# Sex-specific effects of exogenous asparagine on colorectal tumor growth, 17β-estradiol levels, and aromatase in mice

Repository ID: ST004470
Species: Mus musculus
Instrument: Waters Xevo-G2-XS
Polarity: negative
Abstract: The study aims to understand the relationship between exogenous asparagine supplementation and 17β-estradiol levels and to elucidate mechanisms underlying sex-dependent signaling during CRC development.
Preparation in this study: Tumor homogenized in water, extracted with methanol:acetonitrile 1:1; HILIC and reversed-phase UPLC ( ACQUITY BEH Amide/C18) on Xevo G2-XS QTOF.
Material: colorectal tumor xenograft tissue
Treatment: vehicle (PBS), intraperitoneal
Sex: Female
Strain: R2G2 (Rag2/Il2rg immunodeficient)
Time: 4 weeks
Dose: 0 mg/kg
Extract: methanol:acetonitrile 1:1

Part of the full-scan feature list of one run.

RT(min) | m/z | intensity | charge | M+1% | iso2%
0.41 | 463.285 | 2.1e4 | 1 | 25 | -
0.41 | 351.220 | 1.3e4 | - | - | -
0.41 | 479.318 | 1.1e4 | 1 | 35 | -
0.41 | 473.281 | 1.2e6 | 1 | 21 | 2
0.41 | 353.200 | 1.1e5 | 1 | 13 | 4
0.41 | 209.065 | 5.3e4 | 1 | 9 | 9
0.42 | 473.504 | 2.6e4 | - | - | -
0.42 | 425.255 | 2.0e4 | 1 | 21 | 8
0.42 | 126.904 | 6.1e4 | - | - | -
0.42 | 397.224 | 5.7e4 | 1 | 17 | 5
0.42 | 253.016 | 4.6e4 | 1 | 13 | 5
0.43 | 469.282 | 1.1e4 | 1 | 19 | -
0.44 | 339.199 | 2.7e6 | 1 | 18 | 4
0.44 | 339.530 | 4.6e4 | 1 | 24 | -
0.44 | 213.961 | 4.2e4 | - | - | -
0.44 | 441.250 | 2.6e4 | 1 | 22 | 7
0.44 | 340.309 | 2.6e4 | - | - | -
0.44 | 481.297 | 1.4e4 | 1 | 28 | 31
0.44 | 665.387 | 1.2e4 | 1 | 41 | 19
0.44 | 325.184 | 3.0e6 | 1 | 26 | 7
0.44 | 326.290 | 6.6e4 | - | - | -
0.44 | 417.208 | 3.5e4 | 1 | 23 | 7
0.44 | 326.514 | 3.5e4 | - | - | -
0.45 | 212.001 | 6.2e5 | 1 | 7 | -
0.45 | 651.371 | 2.0e4 | 1 | 41 | -
0.45 | 637.356 | 2.0e4 | 1 | 36 | 18
0.45 | 311.169 | 3.0e6 | 1 | 23 | 5
0.45 | 311.488 | 8.1e4 | 1 | 28 | 8
0.45 | 183.010 | 6.9e4 | 1 | 10 | 4
0.45 | 249.149 | 2.1e4 | - | - | -
0.45 | 250.145 | 1.6e4 | - | - | -
0.45 | 623.340 | 1.3e4 | 1 | 34 | 16
0.45 | 659.337 | 1.2e4 | 1 | 35 | 18
0.46 | 297.152 | 1.5e6 | 1 | 13 | 3
0.46 | 297.461 | 2.3e4 | - | - | -
0.46 | 337.185 | 2.0e4 | 1 | 19 | -
0.46 | 485.276 | 1.5e4 | 1 | 28 | 10
0.46 | 323.167 | 2.4e4 | 1 | 19 | -
0.48 | 653.298 | 5.6e4 | 1 | 25 | 7
0.48 | 283.108 | 1.5e4 | - | - | -
0.48 | 405.264 | 1.3e4 | 1 | 24 | -
0.49 | 689.533 | 2.9e4 | 1 | 41 | -
0.49 | 664.521 | 5.0e4 | - | - | -
0.49 | 699.074 | 2.3e4 | 1 | 40 | 51
0.49 | 625.055 | 1.9e4 | 1 | 35 | 19
0.49 | 687.516 | 1.4e4 | 1 | 46 | -
0.49 | 691.546 | 1.1e4 | 1 | 41 | -
0.49 | 685.502 | 1.1e4 | 1 | 46 | -
0.49 | 641.089 | 1.1e4 | 1 | 34 | 26
0.50 | 543.054 | 2.4e4 | 1 | 45 | -
0.50 | 681.292 | 1.4e4 | 1 | 37 | -
0.50 | 569.142 | 1.2e4 | 1 | 33 | -
0.51 | 485.068 | 2.7e5 | 1 | 20 | 8
0.51 | 387.031 | 3.1e4 | 1 | 23 | 12
0.51 | 548.062 | 2.4e4 | 1 | 27 | 13
0.51 | 545.037 | 1.5e4 | 1 | 28 | 16
0.51 | 301.251 | 1.1e4 | 1 | 22 | -
0.52 | 695.427 | 2.0e6 | 1 | 40 | 7
0.52 | 233.154 | 5.9e5 | 1 | 12 | -
0.52 | 695.692 | 7.5e4 | 1 | 11 | -
0.52 | 693.410 | 6.9e4 | 1 | 37 | -
0.52 | 181.991 | 3.8e4 | - | - | -
0.52 | 695.902 | 3.0e4 | - | - | -
0.52 | 403.064 | 2.6e4 | 1 | 23 | 13
0.52 | 758.420 | 2.0e4 | 1 | 38 | 12
0.52 | 282.244 | 1.9e4 | - | - | -
0.52 | 323.182 | 1.2e4 | 1 | 21 | -
0.53 | 663.518 | 1.6e5 | - | - | -
0.53 | 665.534 | 1.2e5 | 1 | 32 | 24
0.53 | 637.503 | 1.1e5 | 1 | 35 | -
0.53 | 639.518 | 8.9e4 | 1 | 32 | 13
0.53 | 205.158 | 8.0e4 | 1 | 13 | -
0.53 | 293.157 | 6.8e4 | 1 | 17 | 41
0.53 | 661.503 | 6.3e4 | 1 | 39 | -
0.53 | 677.532 | 5.7e4 | 1 | 36 | -
0.53 | 651.516 | 4.9e4 | 1 | 37 | -
0.53 | 679.547 | 4.9e4 | 1 | 38 | 30
0.53 | 653.535 | 4.2e4 | 1 | 37 | 12
0.53 | 635.487 | 2.6e4 | 1 | 38 | -
0.53 | 675.519 | 2.4e4 | 1 | 42 | -
0.53 | 277.180 | 1.9e4 | 1 | 15 | -
0.53 | 611.486 | 1.7e4 | - | - | -
0.53 | 219.173 | 1.2e4 | - | - | -
0.53 | 625.503 | 1.1e4 | - | - | -
0.53 | 649.503 | 1.1e4 | 1 | 49 | -
0.53 | 613.500 | 1.1e4 | 1 | 38 | 20
0.53 | 329.046 | 4.0e5 | 1 | 12 | 5
0.53 | 355.137 | 4.3e4 | 1 | 21 | 8
0.53 | 375.050 | 2.9e4 | 1 | 17 | 7
0.53 | 309.039 | 1.4e4 | 1 | 17 | 20
0.54 | 706.632 | 4.6e4 | 1 | 41 | -
0.54 | 185.110 | 2.1e4 | - | - | -
0.54 | 708.644 | 2.1e4 | - | - | -
0.54 | 704.618 | 1.9e4 | 1 | 43 | -
0.54 | 341.178 | 1.1e4 | 1 | 22 | -
0.54 | 692.617 | 2.4e5 | 1 | 36 | -
0.54 | 223.028 | 1.1e5 | - | - | -
0.54 | 694.631 | 1.0e5 | 1 | 41 | 13
0.54 | 690.603 | 8.7e4 | 1 | 39 | -
0.54 | 646.613 | 5.4e4 | 1 | 36 | -
0.54 | 664.584 | 3.7e4 | - | - | -
0.54 | 239.060 | 3.3e4 | - | - | -
0.54 | 666.600 | 3.1e4 | - | - | -
0.54 | 374.244 | 2.5e4 | - | - | -
0.54 | 648.625 | 2.4e4 | 1 | 42 | 19
0.54 | 644.596 | 2.3e4 | - | - | -
0.54 | 224.026 | 1.9e4 | - | - | -
0.54 | 636.555 | 1.7e4 | - | - | -
0.54 | 612.554 | 1.6e4 | - | - | -
0.54 | 225.023 | 1.1e4 | - | - | -
0.54 | 618.582 | 1.1e4 | 1 | 41 | -
0.55 | 211.133 | 7.3e4 | - | - | -
0.55 | 167.143 | 2.9e4 | 1 | 12 | -
0.55 | 610.539 | 1.9e4 | - | - | -
0.55 | 608.522 | 1.1e4 | - | - | -
0.55 | 582.508 | 1.0e6 | 1 | 31 | -
0.55 | 536.503 | 2.7e5 | 1 | 29 | -
0.55 | 584.524 | 2.1e5 | 1 | 27 | 4
0.55 | 596.525 | 1.6e5 | 1 | 33 | 26
0.55 | 580.494 | 1.3e5 | 1 | 32 | -
0.55 | 538.517 | 5.4e4 | 1 | 32 | 5
0.55 | 191.107 | 4.4e4 | - | - | -
0.55 | 534.487 | 3.6e4 | 1 | 34 | -
0.55 | 582.753 | 3.2e4 | - | - | -
0.55 | 447.273 | 2.4e4 | 1 | 26 | -
0.55 | 594.507 | 2.0e4 | 1 | 42 | -
0.55 | 325.076 | 2.0e4 | 1 | 27 | -
0.55 | 556.492 | 1.4e4 | 1 | 35 | -
0.55 | 221.154 | 1.3e4 | - | - | -
0.55 | 285.041 | 1.1e4 | - | - | -
0.56 | 165.977 | 2.3e5 | 1 | 7 | 7
0.56 | 399.275 | 1.5e5 | 1 | 19 | -
0.56 | 401.291 | 1.3e5 | 1 | 18 | 4
0.56 | 281.247 | 9.4e4 | - | - | -
0.56 | 415.305 | 5.6e4 | 1 | 20 | 5
0.56 | 177.091 | 2.4e4 | 1 | 12 | -
0.56 | 423.273 | 2.4e4 | 1 | 24 | -
0.56 | 241.106 | 1.4e4 | - | - | -
0.56 | 568.492 | 1.2e4 | 1 | 38 | -
0.56 | 508.471 | 1.1e4 | 1 | 40 | -
0.56 | 279.232 | 1.1e5 | 1 | 17 | -
0.56 | 413.290 | 7.7e4 | 1 | 20 | -
0.56 | 239.126 | 6.8e4 | 1 | 14 | -
0.56 | 195.137 | 6.5e4 | 1 | 13 | -
0.56 | 653.300 | 6.0e4 | 1 | 29 | 6
0.56 | 554.477 | 3.2e4 | 1 | 36 | -
0.56 | 199.005 | 1.2e4 | 1 | 10 | -
0.56 | 572.476 | 1.2e4 | - | - | -
0.57 | 209.989 | 9.0e4 | 1 | 7 | -
0.57 | 207.010 | 2.2e4 | 1 | 11 | -
0.57 | 392.039 | 1.0e4 | 1 | 22 | -
0.58 | 599.500 | 3.9e5 | 1 | 29 | 19
0.58 | 110.974 | 2.6e4 | - | - | -
0.58 | 571.466 | 1.5e4 | - | - | -
0.58 | 758.418 | 1.2e4 | 1 | 36 | 10
0.59 | 709.608 | 7.3e4 | 1 | 39 | -
0.59 | 711.622 | 4.4e4 | 1 | 36 | 21
0.59 | 707.593 | 2.3e4 | - | - | -
0.59 | 683.591 | 1.3e4 | 1 | 46 | -
0.59 | 681.576 | 1.3e4 | 1 | 54 | -
0.59 | 251.056 | 4.6e4 | 1 | 22 | 12
0.59 | 474.360 | 2.5e4 | 1 | 29 | 7
0.60 | 185.025 | 6.1e4 | 1 | 8 | 4
0.60 | 512.297 | 3.2e4 | 1 | 23 | 5
0.60 | 495.306 | 2.9e4 | 1 | 24 | 6
0.60 | 138.017 | 2.8e4 | 1 | 7 | -
0.60 | 472.344 | 1.8e4 | 1 | 29 | -
0.60 | 295.224 | 6.6e4 | 1 | 18 | -
0.60 | 435.248 | 5.5e4 | 1 | 22 | 5
0.60 | 297.241 | 5.0e4 | 1 | 19 | 2
0.61 | 293.211 | 3.9e4 | 1 | 18 | -
0.61 | 444.313 | 1.2e4 | 1 | 29 | -
0.61 | 150.000 | 2.7e5 | 1 | 6 | 3
0.61 | 121.027 | 4.3e4 | 1 | 7 | -
0.61 | 393.373 | 4.0e4 | 1 | 26 | -
0.61 | 434.236 | 3.2e4 | - | - | -
0.61 | 395.387 | 2.8e4 | 1 | 25 | -
0.61 | 188.037 | 2.1e4 | 1 | 8 | -
0.61 | 391.356 | 1.7e4 | - | - | -
0.61 | 241.214 | 1.4e4 | - | - | -
0.61 | 418.296 | 1.3e4 | - | - | -
0.61 | 446.326 | 1.2e4 | 1 | 46 | -
0.62 | 365.342 | 1.5e5 | 1 | 21 | -
0.62 | 367.357 | 1.1e5 | 1 | 20 | 3
0.62 | 270.215 | 3.0e4 | 1 | 10 | -
0.62 | 410.234 | 1.6e4 | 1 | 23 | 19
0.62 | 337.312 | 1.7e5 | 1 | 17 | -
0.62 | 335.292 | 6.9e4 | 1 | 20 | -
0.62 | 339.324 | 6.6e4 | 1 | 20 | -
0.62 | 333.276 | 4.5e4 | 1 | 14 | -
0.62 | 363.326 | 3.2e4 | 1 | 24 | -
0.62 | 355.262 | 2.5e4 | 1 | 24 | -
0.62 | 359.293 | 2.2e4 | 1 | 24 | -
0.62 | 357.278 | 1.6e4 | 1 | 25 | -
0.62 | 416.281 | 1.4e4 | 1 | 21 | -
0.62 | 267.195 | 1.4e4 | - | - | -
0.62 | 432.219 | 1.2e4 | - | - | -
0.63 | 331.263 | 8.4e5 | 1 | 16 | -
0.63 | 137.023 | 9.0e4 | - | - | -
0.63 | 751.520 | 2.9e4 | 1 | 41 | -
0.63 | 311.293 | 2.8e4 | 1 | 17 | -
0.63 | 749.507 | 1.7e4 | 1 | 46 | -
0.63 | 747.495 | 1.6e4 | 1 | 46 | -
0.63 | 868.771 | 1.1e4 | 1 | 57 | -
0.63 | 309.281 | 3.2e5 | 1 | 16 | -
0.63 | 727.527 | 2.9e5 | 1 | 34 | 18
0.63 | 725.511 | 2.6e5 | 1 | 38 | -
0.63 | 307.264 | 1.8e5 | 1 | 13 | -
0.63 | 388.252 | 1.5e5 | 1 | 16 | -
0.63 | 390.268 | 1.4e5 | 1 | 16 | -
0.63 | 723.493 | 9.3e4 | 1 | 39 | -
0.63 | 753.539 | 2.7e4 | 1 | 39 | -
0.63 | 751.526 | 2.4e4 | 1 | 49 | -
0.63 | 93.033 | 2.0e4 | - | - | -
0.63 | 659.517 | 1.3e4 | 1 | 39 | -
0.63 | 477.263 | 1.2e4 | - | - | -
0.64 | 305.246 | 1.2e6 | 1 | 9 | -
0.64 | 699.497 | 7.2e5 | 1 | 33 | -
0.64 | 329.246 | 6.7e5 | 1 | 14 | -
0.64 | 701.510 | 6.0e5 | 1 | 32 | 6
0.64 | 607.472 | 1.2e5 | 1 | 36 | 18
0.64 | 305.561 | 7.5e4 | - | - | -
0.64 | 840.743 | 5.3e4 | 1 | 51 | -
0.64 | 386.235 | 4.7e4 | 1 | 20 | -
0.64 | 306.522 | 3.5e4 | - | - | -
0.64 | 299.199 | 3.4e4 | 1 | 21 | -
0.64 | 171.011 | 3.0e4 | 1 | 9 | -
0.64 | 306.645 | 2.6e4 | - | - | -
0.64 | 633.484 | 1.9e4 | 1 | 42 | -
0.64 | 952.865 | 1.9e4 | 1 | 56 | -
0.64 | 950.846 | 1.8e4 | 1 | 67 | -
0.64 | 629.452 | 1.6e4 | 1 | 44 | -
0.64 | 698.483 | 1.5e4 | - | - | -
0.64 | 228.068 | 1.3e4 | - | - | -
0.64 | 303.237 | 5.9e6 | - | - | -
0.64 | 304.553 | 1.8e5 | - | - | -
0.64 | 259.242 | 9.7e4 | 1 | 18 | -
0.64 | 631.472 | 6.2e4 | 1 | 42 | -
0.64 | 405.010 | 3.4e4 | 1 | 18 | 10
0.64 | 395.243 | 2.3e4 | 1 | 23 | -
0.64 | 254.981 | 1.1e4 | - | - | -
0.65 | 327.234 | 4.7e6 | 1 | 31 | -
0.65 | 304.235 | 3.0e6 | - | - | -
0.65 | 673.481 | 1.6e5 | 1 | 32 | -
0.65 | 362.237 | 1.6e5 | 1 | 15 | 4
0.65 | 327.559 | 9.5e4 | - | - | -
0.65 | 282.358 | 7.9e4 | - | - | -
0.65 | 328.339 | 7.9e4 | - | - | -
0.65 | 675.493 | 7.4e4 | 1 | 32 | -
0.65 | 328.563 | 4.1e4 | - | - | -
0.65 | 655.470 | 3.5e4 | 1 | 46 | -
0.65 | 864.740 | 3.1e4 | 1 | 61 | -
0.65 | 671.463 | 1.9e4 | 1 | 38 | -
0.65 | 653.452 | 1.5e4 | 1 | 43 | -
0.65 | 976.867 | 1.1e4 | 1 | 65 | -
0.65 | 279.235 | 5.1e6 | - | - | -
0.65 | 281.247 | 4.0e6 | 1 | 24 | -
0.65 | 301.217 | 3.3e5 | 1 | 16 | -
0.65 | 283.432 | 7.5e4 | - | - | -
0.65 | 282.557 | 5.4e4 | - | - | -
0.65 | 283.567 | 5.0e4 | - | - | -
0.65 | 327.658 | 4.4e4 | - | - | -
0.65 | 561.487 | 1.5e4 | 1 | 41 | -
0.65 | 360.219 | 1.4e4 | 1 | 22 | -
0.65 | 563.501 | 1.1e4 | 1 | 37 | -
0.66 | 280.235 | 1.7e6 | - | - | -
0.66 | 279.537 | 1.9e5 | - | - | -
0.66 | 280.541 | 7.3e4 | - | - | -
0.66 | 267.231 | 2.6e4 | 1 | 15 | -
0.66 | 277.217 | 5.0e5 | 1 | 14 | -
0.66 | 193.088 | 4.1e5 | 1 | 7 | 3
0.66 | 255.520 | 8.2e4 | 1 | 22 | -
0.66 | 483.249 | 3.7e4 | 1 | 30 | -
0.66 | 647.462 | 3.7e4 | 1 | 35 | -
0.67 | 255.232 | 3.2e6 | 1 | 24 | -
0.67 | 254.219 | 1.8e5 | - | - | -
0.67 | 256.398 | 6.7e4 | - | - | -
0.67 | 253.378 | 4.7e4 | - | - | -
0.67 | 459.250 | 2.7e4 | 1 | 24 | -
0.67 | 461.265 | 1.9e4 | 1 | 26 | -
0.67 | 253.502 | 1.9e4 | - | - | -
0.67 | 507.251 | 1.6e4 | 1 | 30 | 15
0.67 | 251.199 | 2.3e4 | 1 | 18 | -
0.67 | 334.202 | 1.4e4 | - | - | -
0.67 | 559.471 | 1.3e4 | - | - | -
0.68 | 185.117 | 3.9e4 | 1 | 11 | -
0.68 | 241.214 | 3.8e4 | 1 | 14 | -
0.69 | 227.200 | 5.9e5 | 1 | 13 | 1
0.69 | 225.186 | 8.8e4 | 1 | 13 | -
0.69 | 249.184 | 1.2e4 | - | - | -
0.70 | 914.636 | 3.9e4 | 1 | 43 | -
0.70 | 916.650 | 3.0e4 | 1 | 37 | 21
0.70 | 263.021 | 1.2e4 | - | - | -
0.70 | 865.502 | 3.3e6 | 1 | 58 | 27
0.70 | 888.621 | 1.3e6 | 1 | 39 | 27
0.70 | 223.168 | 1.6e5 | 1 | 14 | -
0.70 | 865.797 | 1.1e5 | - | - | -
0.70 | 866.032 | 4.6e4 | - | - | -
0.70 | 888.922 | 2.1e4 | - | - | -
0.71 | 886.604 | 8.2e5 | 1 | 42 | -
0.71 | 841.503 | 6.0e5 | 1 | 41 | -
0.71 | 843.515 | 4.0e5 | 1 | 35 | -
0.71 | 860.588 | 1.0e5 | 1 | 40 | -
0.71 | 884.589 | 2.5e4 | 1 | 45 | -
0.71 | 874.599 | 1.1e4 | - | - | -
0.71 | 845.530 | 2.6e5 | 1 | 36 | -
0.71 | 847.543 | 8.8e4 | 1 | 33 | 16
0.71 | 862.605 | 4.5e4 | 1 | 32 | 11
0.71 | 400.178 | 1.5e4 | 1 | 22 | -
0.71 | 839.482 | 1.3e4 | 1 | 42 | -
0.72 | 199.170 | 1.1e6 | 1 | 11 | 1
0.72 | 819.805 | 1.2e5 | 1 | 3 | 4
0.72 | 817.791 | 8.4e4 | - | - | -
0.72 | 820.034 | 4.0e4 | 1 | 9 | -
0.72 | 818.018 | 2.9e4 | - | - | -
0.72 | 199.421 | 1.8e4 | - | - | -
0.72 | 832.559 | 1.6e4 | - | - | -
0.72 | 793.787 | 1.5e4 | - | - | -
0.72 | 795.802 | 1.2e4 | - | - | -
0.72 | 820.186 | 1.1e4 | 1 | 38 | -
0.72 | 819.518 | 3.5e6 | 1 | 57 | -
0.72 | 817.503 | 2.9e6 | 1 | 51 | -
0.72 | 277.180 | 1.9e6 | 1 | 17 | -
0.72 | 795.518 | 1.3e6 | 1 | 32 | -
0.72 | 793.498 | 1.2e6 | - | - | -
0.72 | 797.529 | 8.1e5 | 1 | 34 | -
0.72 | 799.545 | 4.2e5 | 1 | 36 | -
0.72 | 791.486 | 3.7e5 | - | - | -
0.72 | 277.480 | 4.1e4 | - | - | -
0.72 | 815.484 | 3.6e4 | 1 | 41 | -
0.72 | 205.158 | 1.9e4 | 1 | 15 | -
0.72 | 827.576 | 1.3e4 | 1 | 40 | -
0.72 | 200.055 | 1.1e4 | - | - | -
0.73 | 773.534 | 3.7e6 | 1 | 55 | -
0.73 | 771.519 | 3.4e6 | 1 | 48 | -
0.73 | 778.516 | 2.0e6 | 1 | 30 | 10
0.73 | 769.504 | 1.9e6 | 1 | 40 | -
0.73 | 801.561 | 1.8e5 | - | - | -
0.73 | 773.815 | 1.3e5 | 1 | 13 | -
0.73 | 771.800 | 1.3e5 | 1 | 9 | -
0.73 | 767.485 | 9.9e4 | - | - | -
0.73 | 772.021 | 5.9e4 | 1 | 24 | -
0.73 | 769.782 | 5.7e4 | - | - | -
0.73 | 774.036 | 5.2e4 | 1 | 41 | -
0.73 | 778.796 | 4.8e4 | - | - | -
0.73 | 772.166 | 2.9e4 | - | - | -
0.73 | 775.194 | 2.5e4 | - | - | -
0.73 | 773.177 | 2.3e4 | 1 | 76 | -
0.73 | 765.471 | 2.1e4 | 1 | 42 | -
0.73 | 770.001 | 1.7e4 | - | - | -
0.73 | 776.780 | 1.7e4 | - | - | -
0.73 | 759.516 | 1.6e4 | - | - | -
0.73 | 513.370 | 1.1e4 | 1 | 33 | -
0.73 | 776.513 | 7.6e5 | 1 | 30 | -
0.73 | 485.341 | 1.4e5 | 1 | 23 | 11
0.73 | 744.489 | 1.3e5 | - | - | -
0.73 | 457.307 | 1.0e5 | 1 | 22 | -
0.73 | 717.469 | 8.0e4 | - | - | -
0.73 | 745.654 | 5.8e4 | 1 | 12 | -
0.73 | 745.779 | 3.8e4 | - | - | -
0.73 | 459.322 | 2.7e4 | 1 | 24 | -
0.73 | 803.567 | 2.3e4 | - | - | -
0.73 | 741.468 | 1.9e4 | - | - | -
0.73 | 483.322 | 1.5e4 | - | - | -
0.73 | 743.638 | 1.1e4 | - | - | -
0.74 | 431.293 | 1.4e5 | 1 | 22 | -
0.74 | 429.276 | 9.1e4 | 1 | 22 | -
0.74 | 249.149 | 5.5e4 | - | - | -
0.74 | 369.299 | 3.0e4 | 1 | 21 | -
0.74 | 986.756 | 1.5e4 | 1 | 55 | 62
0.74 | 984.740 | 1.3e4 | - | - | -
0.74 | 248.077 | 1.1e4 | 2 | 23 | -
0.74 | 401.246 | 1.8e6 | 1 | 14 | -
0.74 | 403.262 | 1.7e6 | 1 | 16 | -
0.74 | 375.581 | 9.3e4 | - | - | -
0.74 | 754.536 | 7.7e4 | 1 | 36 | -
0.74 | 319.226 | 5.8e4 | 1 | 20 | -
0.74 | 171.137 | 4.0e4 | - | - | -
0.74 | 756.550 | 3.7e4 | - | - | -
0.74 | 389.245 | 3.6e4 | - | - | -
0.74 | 341.268 | 2.7e4 | - | - | -
0.74 | 321.241 | 2.7e4 | 1 | 20 | -
0.74 | 753.520 | 2.5e4 | - | - | -
0.74 | 804.553 | 2.5e4 | 1 | 42 | 58
0.74 | 790.529 | 1.9e4 | - | - | -
0.74 | 427.258 | 1.6e4 | - | - | -
0.74 | 960.737 | 1.5e4 | 1 | 60 | -
0.74 | 399.228 | 1.4e4 | - | - | -
0.74 | 1004.766 | 1.4e4 | 1 | 57 | -
0.74 | 380.224 | 1.2e4 | - | - | -
0.74 | 816.512 | 1.1e4 | - | - | -
0.75 | 375.231 | 4.5e6 | 1 | 17 | -
0.75 | 736.518 | 2.6e5 | 1 | 38 | 17
0.75 | 271.226 | 2.3e5 | 1 | 14 | -
0.75 | 728.522 | 2.0e5 | 1 | 35 | 14
0.75 | 295.226 | 1.7e5 | 1 | 19 | -
0.75 | 297.243 | 1.5e5 | 1 | 18 | -
0.75 | 768.515 | 1.2e5 | - | - | -
0.75 | 726.507 | 1.0e5 | 1 | 38 | -
0.75 | 283.263 | 1.0e5 | - | - | -
